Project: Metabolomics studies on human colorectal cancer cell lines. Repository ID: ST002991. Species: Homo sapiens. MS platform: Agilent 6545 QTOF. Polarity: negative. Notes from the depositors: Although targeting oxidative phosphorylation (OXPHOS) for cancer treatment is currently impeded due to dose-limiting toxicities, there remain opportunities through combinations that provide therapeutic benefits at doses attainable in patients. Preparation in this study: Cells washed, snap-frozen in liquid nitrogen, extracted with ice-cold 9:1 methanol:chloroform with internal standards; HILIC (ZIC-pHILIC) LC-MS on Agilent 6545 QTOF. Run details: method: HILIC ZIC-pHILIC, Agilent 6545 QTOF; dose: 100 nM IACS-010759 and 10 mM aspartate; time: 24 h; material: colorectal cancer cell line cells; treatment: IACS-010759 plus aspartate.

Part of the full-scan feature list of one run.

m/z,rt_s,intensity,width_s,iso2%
116.907,286,1.2e5,105,-
118.918,288,6.2e4,105,-
120.914,288,2.0e4,102,-
118.904,289,1.2e5,106,-
120.901,289,4.2e4,103,-
116.921,291,6.3e4,105,-
417.096,301,1.2e4,6,-
119.050,313,8.7e4,810,-
120.040,323,1.3e4,768,-
252.015,355,1.5e4,60,-
435.084,374,1.8e4,97,-
417.095,385,1.5e4,7,-
417.095,395,1.5e4,6,-
996.011,403,4.6e4,68,6
283.264,404,1.1e4,68,-
135.971,407,1.1e4,43,-
417.096,413,1.8e4,8,-
325.184,424,1.4e4,70,-
471.941,424,1.2e4,45,-
311.168,425,1.6e4,72,-
1170.977,425,1.5e4,73,-
248.974,426,1.2e7,656,-
249.995,427,1.8e5,338,-
1169.975,427,6.5e4,77,-
337.905,428,9.2e4,14,43
560.874,428,4.6e4,16,42
337.926,428,4.3e4,14,45
560.899,428,2.1e4,14,-
353.051,430,2.1e5,4,6
237.124,430,1.6e5,4,-
237.143,430,7.9e4,4,-
297.170,430,4.3e4,4,-
121.029,430,4.1e4,3,-
188.092,430,4.1e4,3,-
121.042,430,3.1e4,4,-
354.072,430,2.5e4,4,-
371.060,430,2.2e4,5,-
297.191,430,2.1e4,3,-
220.064,430,1.9e4,3,-
61.998,430,1.9e4,7,-
341.160,430,1.6e4,4,-
202.108,430,1.3e4,4,-
176.038,430,1.2e5,4,-
190.054,430,8.7e4,4,-
190.070,430,4.4e4,4,22
134.047,430,3.7e4,5,-
61.989,430,3.5e4,7,-
188.109,430,1.9e4,3,-
186.113,430,1.9e4,3,-
134.062,430,1.9e4,5,-
99.009,430,1.5e4,4,-
124.991,430,1.3e4,3,-
245.103,430,1.1e4,3,-
176.054,431,5.5e4,4,47
191.082,462,2.1e4,28,-
191.099,462,1.2e4,26,-
168.066,473,1.1e4,21,-
417.096,485,1.6e4,13,-
252.015,501,1.2e4,210,-
417.095,508,1.6e4,5,-
417.095,516,1.5e4,8,-
435.107,516,1.1e4,6,-
200.002,523,1.2e4,24,-
435.084,535,2.3e4,214,-
218.103,560,8.2e5,23,-
218.120,560,3.2e5,32,2
281.099,560,5.1e4,33,-
281.119,560,2.6e4,32,-
445.201,560,1.8e4,23,-
437.213,560,1.1e5,24,-
437.236,560,5.4e4,24,-
321.080,560,1.1e4,37,-
88.041,561,1.9e4,37,-
322.078,562,4.5e4,37,6
146.082,562,2.6e4,31,-
146.096,562,1.3e4,31,-
400.055,562,1.2e4,37,-
219.107,563,6.5e4,32,-
61.989,563,5.6e4,44,-
61.999,563,3.0e4,43,-
103.999,563,1.1e4,51,-
86.000,564,1.8e4,557,-
128.021,566,2.0e4,189,-
352.076,567,1.8e4,235,-
164.002,576,1.2e4,30,-
130.051,593,1.2e4,26,-
166.033,599,1.2e4,26,-
166.018,600,2.5e4,26,-
190.072,604,3.4e4,29,-
190.088,604,1.7e4,30,-
181.050,605,4.6e4,28,-
181.066,609,2.2e4,27,-
160.061,649,4.3e4,27,-
160.077,649,2.1e4,27,-
186.045,655,8.9e4,21,-
115.021,655,3.0e4,20,-
188.046,655,2.5e4,23,-
115.034,655,1.5e4,22,-
417.096,656,1.3e4,14,-
351.132,656,2.3e4,24,-
89.025,657,2.3e5,27,-
89.036,657,1.1e5,26,-
270.975,657,1.7e4,28,-
288.986,658,1.2e4,29,-
187.042,659,3.2e5,21,-
187.059,659,1.7e5,21,-
186.062,659,4.2e4,20,-
221.012,659,1.2e4,10,-
164.072,660,2.8e5,24,-
164.087,660,1.5e5,24,-
351.153,660,1.1e4,23,-
165.075,662,3.2e4,24,-
147.046,662,1.4e4,24,-
146.046,665,5.2e4,20,-
146.061,665,2.6e4,20,-
217.083,702,1.0e5,23,-
217.101,702,4.9e4,22,-
417.096,703,1.3e4,10,-
136.108,706,3.2e4,22,-
131.091,707,1.7e4,24,-
136.122,708,1.5e4,22,-
130.100,710,1.3e5,22,-
279.059,710,2.0e4,22,-
111.033,710,1.1e4,26,-
130.087,710,2.4e5,24,-
155.025,710,1.1e4,26,-
128.035,711,1.1e6,22,-
155.010,712,2.2e4,27,-
128.049,712,4.3e5,25,-
111.020,713,2.3e4,26,-
176.056,717,1.2e4,22,-
302.020,720,1.2e4,27,-
302.000,721,2.6e4,26,-
417.096,730,1.2e4,7,-
126.905,732,1.7e4,335,-
187.089,738,1.4e4,20,-
187.072,740,2.8e4,21,-
192.033,743,2.1e4,21,-
131.091,744,1.7e4,25,-
128.021,744,1.2e4,193,-
130.087,746,2.4e5,24,-
130.100,746,1.2e5,24,-
147.049,747,3.1e4,25,-
84.046,749,1.8e4,23,-
116.048,750,2.2e4,23,-
104.035,750,1.2e4,21,-
98.038,750,1.2e4,22,-
74.035,751,1.8e4,24,-
74.025,752,3.7e4,23,-
146.045,752,7.2e5,19,-
146.061,752,2.8e5,23,-
116.035,754,4.4e4,24,-
98.025,754,2.7e4,22,-
72.046,754,1.2e4,22,-
320.010,755,1.4e4,27,-
322.010,771,1.6e4,17,-
322.008,772,1.4e4,13,-
148.044,773,9.8e4,22,-
148.059,773,4.9e4,22,-
203.100,777,3.3e4,26,-
127.076,779,1.7e4,20,-
171.066,779,1.1e5,21,2
171.082,779,5.5e4,20,-
203.082,780,6.6e4,25,-
157.026,787,1.6e4,21,-
192.033,790,2.0e4,32,-
151.041,790,1.9e4,24,-
151.026,791,3.7e4,22,-
417.096,807,1.1e4,11,-
417.096,813,1.2e4,3,-
116.085,842,8.4e4,20,-
122.085,842,2.3e4,20,-
116.072,844,1.7e5,21,-
122.099,846,1.2e4,20,-
205.083,859,1.7e4,21,-
251.101,859,1.4e4,22,-
115.060,861,1.7e4,20,-
114.056,864,2.7e5,22,-
114.070,864,1.4e5,22,-
135.030,875,3.4e5,23,-
287.051,875,4.2e4,23,-
135.044,877,1.7e5,22,-
287.072,877,2.1e4,23,-
111.020,879,2.4e4,23,-
239.003,879,2.2e4,23,7
239.021,880,1.1e4,23,-
383.144,886,1.4e4,20,-
383.121,888,2.8e4,18,-
180.083,889,1.4e5,22,-
354.052,889,1.9e4,24,-
202.048,889,1.2e4,27,-
180.067,890,2.8e5,23,-
167.021,890,5.8e4,21,-
167.037,892,2.6e4,22,-
245.043,894,1.4e5,17,-
245.062,894,7.3e4,16,3
354.030,894,3.9e4,22,-
172.973,909,5.8e4,37,-
172.958,912,1.2e5,40,-
173.957,914,1.4e4,32,-
313.930,915,1.1e4,31,-
154.962,916,2.4e4,36,-
154.947,918,4.8e4,35,-
136.937,918,1.5e4,37,-
165.040,919,2.5e4,18,-
352.076,919,2.2e4,59,-
165.056,920,1.2e4,16,-
179.056,930,1.1e4,22,-
288.908,932,1.8e4,45,-
286.911,933,3.7e4,45,-
286.931,933,1.9e4,43,-
172.830,933,1.5e4,32,-
208.934,934,1.1e5,40,-
215.032,934,9.9e4,18,34
208.952,934,5.3e4,40,-
168.836,934,1.2e4,32,-
215.049,934,4.9e4,18,-
210.931,934,4.1e4,41,-
170.833,935,1.7e4,34,-
190.014,935,1.2e4,595,-
210.948,936,2.1e4,42,-
382.549,936,1.2e4,20,-
308.097,939,2.1e4,20,-
957.966,940,3.5e4,32,-
766.105,940,2.2e4,18,-
955.969,940,1.0e5,32,-
417.073,942,2.4e4,148,-
252.014,942,1.5e4,22,-
956.971,944,2.1e4,32,-
80.928,944,1.1e4,23,-
346.054,946,1.5e5,19,-
80.917,946,2.5e4,23,-
435.083,946,2.3e4,28,-
346.076,947,7.8e4,19,-
78.919,948,2.0e4,23,-
347.059,948,1.9e4,19,-
346.870,949,2.1e4,37,-
291.065,953,1.8e4,19,-
348.868,955,1.6e4,38,-
223.068,957,1.1e5,19,-
225.066,957,3.8e4,18,-
225.083,957,1.9e4,20,-
369.041,957,1.4e4,21,-
223.086,957,5.3e4,19,-
217.047,957,2.8e4,39,-
217.066,957,1.5e4,18,-
195.051,957,1.4e4,31,-
663.103,962,1.3e4,18,-
187.108,963,1.6e4,24,-
662.100,964,4.9e4,18,-
540.053,965,3.8e4,19,-
417.095,965,1.2e4,7,-
187.091,966,3.1e4,24,-
232.924,967,4.6e4,68,-
232.943,967,2.4e4,60,-
313.930,971,1.2e4,16,-
172.973,973,7.1e4,17,-
154.947,974,6.1e4,17,-
154.962,974,3.2e4,17,-
173.958,974,1.7e4,16,-
172.958,974,1.5e5,17,-
171.007,974,2.7e4,20,-
318.095,976,1.7e4,19,-
215.050,976,1.4e4,17,-
171.022,976,1.3e4,18,-
136.937,976,1.8e4,16,-
337.925,978,1.3e4,57,-
292.016,979,3.8e4,12,11
215.032,979,2.9e4,16,-
339.902,979,1.2e4,53,-
292.036,980,1.9e4,12,-
89.025,980,1.6e4,18,-
61.999,980,2.0e4,26,-
74.036,980,1.6e4,18,-
118.051,981,4.2e5,19,-
118.064,981,2.2e5,18,-
298.114,981,1.3e5,14,3
337.904,981,2.8e4,53,-
179.056,981,1.6e4,15,-
298.134,982,6.8e4,14,-
242.051,982,1.2e4,16,-
218.066,982,7.4e4,22,-
61.989,982,4.1e4,26,-
218.083,982,3.5e4,22,-
74.025,982,2.9e4,21,-
560.897,983,1.7e4,27,-
679.104,986,1.2e4,19,22
361.006,986,1.2e4,22,-
560.872,988,3.6e4,49,-
231.062,989,2.3e4,18,-
562.872,990,1.6e4,49,-
188.056,992,1.4e5,18,-
188.073,992,7.0e4,18,-
305.044,992,2.3e4,18,-
328.078,993,2.2e4,24,-
657.122,993,1.9e4,18,-
254.077,993,1.4e4,21,-
161.045,994,1.9e4,28,-
635.141,995,4.9e4,16,15
143.046,995,2.7e4,20,-
288.065,995,1.7e4,21,-
273.091,995,1.1e4,22,-
306.076,995,4.4e6,20,4
307.098,995,2.2e5,20,-
613.159,995,7.6e4,14,13
272.107,995,4.6e4,20,-
328.057,995,4.3e4,25,-
304.060,995,3.6e4,20,-
367.126,995,2.1e4,5,-
304.081,995,1.9e4,21,-
305.063,995,1.7e4,20,-
321.086,995,1.2e4,22,-
143.061,996,1.4e4,20,-
272.088,997,9.2e4,21,-
260.088,997,1.2e4,20,-
309.079,998,2.2e4,20,-
228.098,998,1.4e4,20,-
261.072,999,1.3e4,17,-
88.052,1002,2.5e4,25,-
88.041,1004,4.7e4,26,-
367.105,1006,5.8e4,39,4
71.024,1007,1.6e4,18,-
71.014,1007,3.6e4,18,-
175.024,1007,2.9e4,16,-
175.041,1007,1.4e4,18,-
366.108,1007,1.4e4,40,-
115.004,1009,1.8e4,18,-
78.960,1009,6.7e4,20,-
96.970,1011,1.1e5,20,-
96.982,1011,5.8e4,21,-
122.985,1011,2.0e4,20,-
182.074,1012,2.0e4,20,-
244.078,1012,1.7e4,18,-
244.058,1013,3.5e4,18,-
95.977,1013,1.6e4,28,-
95.962,1013,2.9e4,20,-
326.109,1014,2.9e4,22,-
182.058,1015,4.2e4,20,-
78.970,1015,3.3e4,21,-
326.129,1016,1.6e4,22,-
146.046,1018,2.5e6,24,-
146.075,1018,3.4e5,9,-
102.069,1022,1.1e5,24,-
128.049,1022,7.3e4,24,-
103.060,1022,1.1e4,24,-
128.035,1022,1.4e5,26,-
315.099,1022,1.2e4,16,-
147.064,1023,5.4e4,24,-
315.080,1023,2.1e4,16,-
102.056,1024,2.1e5,24,-
148.050,1024,1.9e4,24,-
168.028,1024,1.3e4,23,-
174.040,1026,6.1e4,17,-
174.057,1026,3.1e4,18,-
314.096,1028,1.6e4,17,-
145.062,1034,8.1e5,14,-
145.076,1034,3.1e5,21,-
426.021,1034,5.9e4,18,-
426.045,1034,2.9e4,20,-
127.065,1034,2.3e4,22,-
325.144,1034,2.1e4,20,-
313.112,1034,1.2e4,17,-
127.051,1034,5.0e4,22,-
325.124,1034,4.2e4,20,-
167.043,1034,1.6e4,27,-
79.969,1041,2.6e4,24,-
115.004,1041,2.1e4,21,-
79.958,1042,5.4e4,24,-
124.007,1043,7.4e5,20,4
132.030,1043,6.5e5,17,-
124.021,1043,2.9e5,24,-
132.045,1043,2.5e5,21,-
88.041,1045,9.9e4,21,-
88.052,1045,5.3e4,20,-
133.034,1045,2.6e4,21,-
133.047,1045,1.2e4,20,-
323.028,1049,1.5e4,19,-
606.074,1051,7.5e4,20,-
628.055,1052,1.2e4,20,11
131.046,1053,1.6e4,17,-
214.048,1062,2.3e4,20,-
214.066,1062,1.3e4,20,-
147.030,1066,3.3e4,19,-
147.045,1066,1.5e4,20,-
294.903,1074,1.1e4,42,-
228.931,1075,1.2e4,42,-
74.025,1076,1.4e4,22,-
122.968,1078,2.1e4,94,-
104.048,1079,8.2e4,20,-
104.035,1080,1.6e5,21,-
188.939,1084,1.7e4,43,-
249.994,1099,5.5e4,18,-
78.960,1102,2.9e4,23,-
96.981,1102,1.4e4,15,-
78.970,1103,1.6e4,26,-
96.971,1104,2.3e4,15,-
505.987,1109,4.1e4,19,-
506.013,1111,2.0e4,20,-
333.058,1114,1.6e4,20,-
115.016,1123,1.3e5,22,-
